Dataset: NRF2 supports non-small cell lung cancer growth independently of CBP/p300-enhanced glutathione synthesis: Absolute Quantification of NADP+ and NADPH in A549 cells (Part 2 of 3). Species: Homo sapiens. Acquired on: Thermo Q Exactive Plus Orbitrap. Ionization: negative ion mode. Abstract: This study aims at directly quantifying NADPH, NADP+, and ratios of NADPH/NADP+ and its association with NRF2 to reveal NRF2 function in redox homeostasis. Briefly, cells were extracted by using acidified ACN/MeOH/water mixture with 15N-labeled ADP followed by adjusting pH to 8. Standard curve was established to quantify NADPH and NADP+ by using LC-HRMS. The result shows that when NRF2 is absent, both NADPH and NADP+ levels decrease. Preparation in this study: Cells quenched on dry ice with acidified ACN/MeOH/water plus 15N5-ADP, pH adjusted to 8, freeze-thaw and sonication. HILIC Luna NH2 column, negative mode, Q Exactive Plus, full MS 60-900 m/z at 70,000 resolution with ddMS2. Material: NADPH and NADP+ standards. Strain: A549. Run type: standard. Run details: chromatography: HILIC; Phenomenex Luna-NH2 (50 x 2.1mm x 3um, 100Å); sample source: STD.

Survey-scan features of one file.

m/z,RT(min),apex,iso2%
370.923,4.17,8.6e4,-
335.902,4.17,7.5e4,-
198.954,4.17,3.7e4,-
216.983,4.17,3.3e4,-
94.981,4.18,1.1e6,-
371.868,4.18,7.2e4,-
154.941,4.19,1.4e5,-
173.009,4.19,6.3e4,-
173.962,4.20,3.5e4,-
85.030,4.20,3.2e4,-
156.944,4.21,1.2e6,-
94.981,4.21,1.1e6,-
175.043,4.21,9.1e5,-
141.012,4.21,2.8e5,-
99.007,4.21,2.0e5,-
172.950,4.21,9.8e4,-
60.020,4.21,6.4e4,-
155.952,4.22,3.1e4,-
61.988,4.23,1.0e6,-
76.970,4.23,3.0e5,-
312.899,4.25,7.5e4,-
61.988,4.26,1.0e6,-
175.043,4.26,9.0e5,-
132.982,4.26,4.0e5,-
142.020,4.26,1.5e6,-
76.970,4.26,3.1e5,-
68.996,4.27,1.1e5,-
76.970,4.30,2.9e5,-
141.028,4.30,4.2e4,-
217.023,4.30,3.3e4,-
141.034,4.30,2.9e4,-
61.988,4.30,1.0e6,-
76.970,4.32,3.3e5,-
78.967,4.32,2.6e4,-
141.012,4.33,2.7e5,-
237.040,4.33,2.6e4,-
166.975,4.34,3.1e4,-
276.932,4.35,1.3e5,-
156.944,4.36,1.2e6,-
61.988,4.36,1.0e6,-
141.012,4.36,2.8e5,-
336.899,4.37,2.5e5,-
143.021,4.38,3.0e5,-
94.981,4.39,1.2e6,-
73.030,4.39,4.3e5,-
76.970,4.39,3.4e5,-
172.966,4.39,8.7e4,-
61.988,4.39,1.0e6,-
254.907,4.42,4.1e4,-
337.898,4.43,6.4e4,-
198.988,4.43,3.2e4,-
94.981,4.43,1.2e6,-
202.030,4.43,2.6e4,-
61.988,4.44,1.0e6,-
258.921,4.44,1.6e5,-
310.036,4.44,1.2e5,-
401.078,4.44,1.0e5,-
232.937,4.45,3.0e4,-
173.961,4.45,4.1e4,-
414.876,4.46,3.8e4,-
172.968,4.46,3.4e4,-
266.046,4.46,3.0e4,-
275.935,4.46,3.9e4,-
173.962,4.47,2.9e4,-
156.944,4.47,1.2e6,-
73.030,4.47,3.8e5,-
99.007,4.47,2.2e5,-
209.009,4.47,1.1e5,-
402.081,4.49,2.9e4,-
94.981,4.50,1.2e6,-
76.970,4.50,3.6e5,-
132.982,4.50,3.2e5,-
143.021,4.50,3.1e5,-
216.986,4.50,3.7e4,-
172.950,4.50,8.4e4,-
73.030,4.51,4.0e5,-
73.030,4.53,3.9e5,-
154.941,4.53,1.4e5,-
76.970,4.54,2.7e5,-
173.962,4.54,3.5e4,-
94.981,4.54,1.1e6,-
155.002,4.55,4.0e5,-
197.009,4.55,3.7e4,-
156.944,4.55,1.3e6,-
132.982,4.55,3.2e5,-
172.952,4.55,8.1e4,-
574.994,4.55,3.2e4,-
372.865,4.56,5.0e4,-
141.012,4.58,3.1e5,-
172.951,4.58,9.5e4,-
155.002,4.58,3.8e5,-
132.982,4.60,3.1e5,-
431.007,4.61,4.3e5,3
452.990,4.62,6.4e4,-
232.937,4.62,3.2e4,-
94.981,4.63,1.1e6,-
141.013,4.64,2.4e5,-
141.036,4.64,3.1e4,-
94.981,4.65,1.2e6,-
76.970,4.65,3.5e5,-
173.961,4.65,3.6e4,-
220.960,4.65,3.4e4,-
250.361,4.65,2.7e4,-
156.944,4.66,1.2e6,-
61.988,4.66,9.9e5,-
132.982,4.66,3.2e5,-
96.978,4.66,3.4e4,-
172.948,4.66,3.2e4,-
328.046,4.67,7.1e5,2
172.966,4.67,9.3e4,-
284.057,4.67,9.0e4,-
277.931,4.67,2.7e4,-
240.066,4.68,2.8e4,-
143.021,4.70,2.8e5,-
141.028,4.70,4.0e4,-
217.024,4.70,2.9e4,-
141.012,4.70,2.8e5,-
172.951,4.70,9.0e4,-
132.982,4.72,3.4e5,-
76.970,4.73,3.3e5,-
156.944,4.74,1.4e6,-
175.043,4.74,1.0e6,-
61.988,4.74,9.7e5,-
154.941,4.74,1.4e5,-
154.958,4.74,3.0e4,-
143.021,4.74,3.0e5,-
172.951,4.74,8.6e4,-
154.935,4.75,2.6e4,-
99.007,4.75,2.2e5,-
299.013,4.75,2.6e4,-
94.981,4.76,1.1e6,-
61.988,4.78,9.6e5,-
141.030,4.78,4.0e4,-
239.020,4.78,2.9e4,-
732.984,4.78,2.9e4,-
343.046,4.79,5.4e5,-
141.022,4.79,2.2e5,-
154.953,4.79,1.2e5,-
299.056,4.80,7.4e4,-
216.985,4.80,3.8e4,-
99.007,4.81,2.0e5,-
344.049,4.81,9.8e4,-
284.057,4.81,3.8e4,-
94.981,4.81,1.1e6,-
154.942,4.81,1.3e5,-
142.020,4.82,1.5e6,-
61.021,4.83,6.3e4,-
76.970,4.84,3.4e5,-
141.012,4.84,3.0e5,-
172.950,4.84,9.1e4,-
156.944,4.85,1.2e6,-
73.030,4.85,4.1e5,-
132.982,4.85,3.6e5,-
141.030,4.88,3.5e4,-
217.027,4.88,2.9e4,-
508.813,4.89,2.7e4,-
142.020,4.89,1.5e6,-
243.033,4.89,3.5e4,-
76.970,4.91,3.1e5,-
156.944,4.91,1.3e6,-
94.981,4.91,1.2e6,-
175.043,4.91,1.0e6,-
61.988,4.91,9.5e5,-
143.021,4.91,3.0e5,-
99.007,4.91,2.2e5,-
257.925,4.91,4.7e4,-
172.952,4.92,8.8e4,-
225.004,4.93,2.8e5,-
172.951,4.93,9.5e4,-
181.014,4.93,6.6e4,-
156.944,4.94,1.2e6,-
155.002,4.94,4.0e5,-
76.970,4.94,3.1e5,-
93.035,4.94,7.4e4,-
216.978,4.94,2.7e4,-
154.942,4.95,1.3e5,-
155.952,4.95,3.0e4,-
173.962,4.97,3.7e4,-
94.981,4.99,1.1e6,-
175.043,4.99,9.0e5,-
132.982,4.99,4.1e5,-
76.970,4.99,3.1e5,-
141.012,5.00,2.7e5,-
172.952,5.01,9.9e4,-
156.944,5.01,1.2e6,-
172.966,5.02,8.3e4,-
141.012,5.02,2.6e5,-
299.013,5.03,2.7e4,-
73.030,5.04,3.8e5,-
175.043,5.05,9.6e5,-
217.027,5.06,2.8e4,-
175.043,5.06,9.3e5,-
76.970,5.07,3.0e5,-
232.913,5.08,2.8e4,-
156.944,5.09,1.1e6,-
141.035,5.09,2.6e4,-
76.970,5.10,3.3e5,-
217.023,5.10,3.7e4,-
173.962,5.10,3.1e4,-
61.988,5.10,9.9e5,-
132.982,5.10,4.2e5,-
155.002,5.10,3.7e5,-
73.030,5.10,3.6e5,-
136.992,5.10,8.1e4,-
338.895,5.11,4.8e4,-
155.952,5.11,3.5e4,-
175.043,5.11,9.0e5,-
143.021,5.13,3.0e5,-
141.013,5.13,2.7e5,-
216.970,5.13,2.8e4,-
68.996,5.13,1.2e5,-
154.942,5.15,1.4e5,-
173.962,5.15,3.6e4,-
132.982,5.16,4.4e5,-
141.012,5.17,2.9e5,-
142.018,5.17,3.1e4,-
73.030,5.17,4.3e5,-
141.028,5.17,4.8e4,-
156.944,5.19,1.1e6,-
94.981,5.19,1.2e6,-
175.043,5.19,9.4e5,-
141.032,5.20,3.2e4,-
156.944,5.21,1.1e6,-
99.007,5.21,2.2e5,-
76.970,5.22,3.2e5,-
396.866,5.23,4.7e4,-
141.012,5.24,2.9e5,-
172.951,5.24,8.8e4,-
232.913,5.24,3.1e4,-
156.944,5.24,1.1e6,-
99.007,5.24,2.2e5,-
172.952,5.24,8.2e4,-
141.006,5.24,5.0e4,-
216.983,5.24,4.9e4,-
217.027,5.24,3.4e4,-
94.981,5.25,1.2e6,-
143.021,5.25,3.2e5,-
172.966,5.25,7.3e4,-
330.947,5.25,7.0e4,-
216.974,5.25,2.6e4,-
141.030,5.26,4.0e4,-
156.944,5.27,1.2e6,-
73.030,5.28,4.0e5,-
61.988,5.28,1.0e6,-
155.002,5.28,3.8e5,-
76.970,5.28,3.4e5,-
120.022,5.28,3.5e4,-
172.966,5.29,7.3e4,-
175.043,5.30,9.6e5,-
225.004,5.30,1.3e5,-
376.045,5.30,3.5e4,-
216.982,5.31,3.3e4,-
73.030,5.32,4.1e5,-
141.012,5.33,3.0e5,-
68.996,5.33,1.2e5,-
94.981,5.34,1.2e6,-
156.944,5.35,1.1e6,-
61.988,5.35,1.0e6,-
116.929,5.35,2.5e5,-
216.986,5.35,5.8e4,-
141.012,5.35,2.9e5,-
196.904,5.35,2.7e4,-
99.007,5.36,1.9e5,-
232.913,5.37,3.2e4,-
60.020,5.38,3.6e4,-
73.030,5.40,3.9e5,-
172.952,5.40,7.5e4,-
299.013,5.40,3.1e4,-
173.961,5.41,3.6e4,-
94.981,5.43,1.1e6,-
216.983,5.43,4.2e4,-
61.988,5.44,9.8e5,-
141.012,5.44,3.1e5,-
217.027,5.45,3.5e4,-
94.981,5.46,1.2e6,-
132.982,5.46,4.6e5,-
76.970,5.46,3.5e5,-
73.030,5.47,4.0e5,-
175.043,5.48,9.5e5,-
172.966,5.48,6.8e4,-
375.099,5.49,2.7e4,-
141.013,5.50,2.8e5,-
132.982,5.52,4.5e5,-
73.030,5.52,4.2e5,-
154.959,5.52,2.8e4,-
61.988,5.53,1.0e6,-
73.030,5.54,4.2e5,-
76.970,5.54,3.3e5,-
117.020,5.54,6.8e4,-
172.950,5.54,8.3e4,-
173.962,5.54,3.4e4,-
94.981,5.56,1.1e6,-
73.030,5.56,4.3e5,-
61.988,5.57,9.8e5,-
336.964,5.57,3.8e4,-
217.034,5.57,2.9e4,-
132.982,5.57,4.3e5,-
172.966,5.57,7.2e4,-
141.012,5.58,2.9e5,-
94.981,5.59,1.2e6,-
175.043,5.59,1.0e6,-
76.970,5.59,3.3e5,-
172.966,5.59,7.1e4,-
141.012,5.60,3.1e5,-
156.944,5.61,1.1e6,-
172.950,5.61,9.0e4,-
94.981,5.63,1.1e6,-
61.988,5.63,1.0e6,-
132.982,5.63,4.3e5,-
99.007,5.63,2.1e5,-
172.966,5.63,7.6e4,-
60.020,5.63,6.7e4,-
156.944,5.64,1.1e6,-
73.030,5.64,4.0e5,-
76.970,5.65,3.2e5,-
175.043,5.67,9.5e5,-
243.033,5.67,4.4e4,-
94.981,5.67,1.1e6,-
68.996,5.67,1.3e5,-
285.040,5.67,4.8e4,-
173.962,5.67,3.4e4,-
96.978,5.67,3.2e4,-
116.929,5.69,2.7e5,-
156.944,5.70,1.2e6,-
73.030,5.70,4.2e5,-
141.012,5.71,2.9e5,-
172.950,5.71,8.8e4,-
330.893,5.71,2.8e4,-
175.043,5.71,9.2e5,-
132.982,5.71,4.5e5,-
141.013,5.71,2.9e5,-
524.983,5.71,3.1e4,-
216.978,5.71,2.9e4,-
216.972,5.73,2.7e4,-
76.970,5.74,3.1e5,-
172.966,5.75,7.6e4,-
76.970,5.76,3.1e5,-
132.982,5.78,4.3e5,-
141.012,5.79,2.9e5,-
94.981,5.80,1.1e6,-
156.944,5.81,1.1e6,-
173.962,5.81,3.2e4,-
61.988,5.83,9.5e5,-
141.012,5.83,3.1e5,-
76.970,5.83,3.1e5,-
94.981,5.85,1.1e6,-
172.966,5.85,6.9e4,-
419.089,5.87,1.1e6,-
61.988,5.87,9.6e5,-
421.095,5.87,4.5e4,-
216.983,5.87,4.1e4,-
172.965,5.88,7.2e4,-
94.981,5.88,1.2e6,-
73.030,5.88,4.2e5,-
209.041,5.88,6.5e4,-
175.043,5.89,9.1e5,-
141.012,5.89,3.0e5,-
420.092,5.89,2.4e5,-
217.026,5.89,2.8e4,-
156.944,5.91,1.1e6,-
175.043,5.91,1.0e6,-
76.970,5.91,3.2e5,-
172.966,5.91,6.9e4,-
375.099,5.91,3.3e4,-
132.982,5.92,4.8e5,-
172.969,5.92,3.0e4,-
232.937,5.92,2.7e4,-
299.013,5.94,2.6e4,-
156.944,5.94,1.1e6,-
76.970,5.94,3.4e5,-
94.981,5.95,1.1e6,-
172.966,5.95,7.0e4,-
352.929,5.95,6.0e4,-
143.021,5.96,3.0e5,-
141.012,5.97,2.7e5,-
172.951,5.97,8.0e4,-
132.982,5.98,4.4e5,-
156.944,5.99,1.2e6,-
76.970,5.99,3.2e5,-
216.976,5.99,3.0e4,-
217.036,5.99,2.7e4,-
68.996,6.01,1.2e5,-
94.981,6.02,1.1e6,-
73.030,6.02,4.2e5,-
232.913,6.02,2.7e4,-
61.988,6.02,1.0e6,-
175.043,6.02,9.0e5,-
76.970,6.02,3.1e5,-
172.951,6.02,8.4e4,-
372.541,6.02,2.9e4,-
744.084,6.04,3.2e4,-
175.043,6.05,9.7e5,-
141.012,6.05,3.0e5,-
83.025,6.05,2.2e5,-
372.040,6.05,1.1e5,-
73.030,6.05,4.1e5,-
442.980,6.05,4.8e4,-
172.965,6.06,6.8e4,-
371.538,6.06,3.8e5,-
136.937,6.07,1.5e5,-
